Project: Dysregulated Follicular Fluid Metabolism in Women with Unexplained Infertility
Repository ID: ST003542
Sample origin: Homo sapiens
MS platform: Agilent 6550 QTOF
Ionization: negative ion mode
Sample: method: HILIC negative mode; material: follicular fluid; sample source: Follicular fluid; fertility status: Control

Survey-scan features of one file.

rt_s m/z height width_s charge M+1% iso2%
479 833.0178 4.5e2 27 - - -
479 457.1815 4.4e2 50 - - -
479 823.0178 4.2e2 22 - - -
479 997.0272 3.9e2 32 - - -
481 137.0293 1.5e3 140 - - -
481 726.0849 9.9e2 194 1 61 -
481 176.8323 8.5e2 126 - - -
481 307.1076 6.7e2 21 - - -
481 421.1472 6.4e2 82 - - -
481 436.5651 5.2e2 66 - - -
481 424.0896 5.1e2 52 - - -
481 779.0216 4.9e2 45 - - -
484 361.0901 8.3e2 49 - - -
484 711.0875 7.9e2 74 - - -
484 323.0222 6.0e2 35 - - -
484 274.0850 5.9e2 32 - - -
484 524.0536 5.8e2 57 2 99 -
484 419.1160 5.5e2 71 - - -
489 270.0348 8.1e2 122 - - -
489 473.2734 6.8e2 83 - - -
489 256.0538 6.4e2 81 - - -
489 236.0994 5.3e2 21 - - -
489 201.8295 4.6e2 27 - - -
489 909.0251 4.1e2 12 - - -
489 255.0446 4.0e2 19 - - -
489 873.0328 3.6e2 32 - - -
492 464.2925 1.5e3 28 - - -
492 186.0725 1.5e3 126 - - -
492 298.0275 1.3e3 213 - - -
492 465.2948 8.3e2 23 - - -
492 516.0501 7.9e2 77 - - -
492 724.0736 6.4e2 130 - - -
492 186.8689 6.3e2 116 - - -
492 432.1273 5.9e2 32 - - -
494 618.0646 9.0e2 183 - - -
494 255.2273 7.5e2 236 - - -
494 387.0941 6.1e2 37 - - -
494 187.0939 5.8e2 39 - - -
494 429.0686 5.8e2 40 - - -
494 471.2045 5.3e2 22 - - -
494 627.5489 5.0e2 75 - - -
499 220.8402 1.5e3 127 - - -
499 515.0537 1.2e3 62 - - -
499 423.0849 1.1e3 21 - - -
499 650.0650 9.5e2 242 - - -
499 375.0922 8.4e2 118 - - -
499 469.2115 8.3e2 148 - - -
499 547.0678 7.9e2 133 - - -
499 255.0131 7.8e2 27 - - -
499 189.0201 7.0e2 45 - - -
499 419.1138 6.5e2 21 - - -
499 473.5655 6.0e2 46 - - -
499 312.9017 5.9e2 45 - - -
499 401.1226 4.6e2 31 - - -
501 573.2666 7.3e2 48 - - -
501 108.0424 6.8e2 82 - - -
501 510.0533 5.9e2 30 - - -
501 525.5586 5.5e2 48 - - -
502 635.0466 1.3e3 239 - - -
502 196.8717 1.3e3 66 - - -
502 171.0141 1.0e3 138 - - -
502 399.9970 6.7e2 62 - - -
502 480.0627 5.7e2 66 - - -
502 669.4454 5.6e2 22 - - -
502 155.0428 5.2e2 15 - - -
504 222.8371 1.0e3 125 - - -
504 367.2361 6.8e2 93 - - -
504 180.0275 5.4e2 18 - - -
504 267.1403 5.3e2 44 - - -
504 364.0705 5.3e2 12 - - -
504 664.0888 4.9e2 34 - - -
504 485.1712 4.8e2 21 - - -
504 774.1437 4.5e2 35 - - -
504 138.8563 4.3e2 22 - - -
504 381.2241 4.3e2 30 - - -
504 300.0342 4.1e2 54 - - -
509 217.8448 1.2e3 108 - - -
509 348.0826 1.2e3 143 - - -
509 258.8144 1.1e3 70 - - -
509 261.8085 7.9e2 68 - - -
509 439.1030 5.7e2 19 - - -
509 572.0642 5.6e2 105 - - -
509 518.5597 5.5e2 19 - - -
512 245.0385 7.0e2 116 - - -
512 537.0262 5.8e2 30 - - -
512 155.0609 5.3e2 34 - - -
512 299.9462 4.8e2 26 - - -
512 819.0169 4.2e2 15 - - -
513 389.1045 1.1e3 29 - - -
513 121.0269 5.9e2 9 - - -
513 733.0140 5.5e2 71 - - -
513 613.1333 5.5e2 50 - - -
513 433.1662 5.4e2 29 - - -
513 965.0303 4.0e2 15 - - -
514 709.0799 1.6e3 313 - - -
514 273.0299 1.1e3 180 - - -
514 617.0576 9.8e2 144 - - -
514 516.0437 8.5e2 24 - - -
514 332.9103 6.4e2 83 - - -
514 130.8856 5.1e2 11 - - -
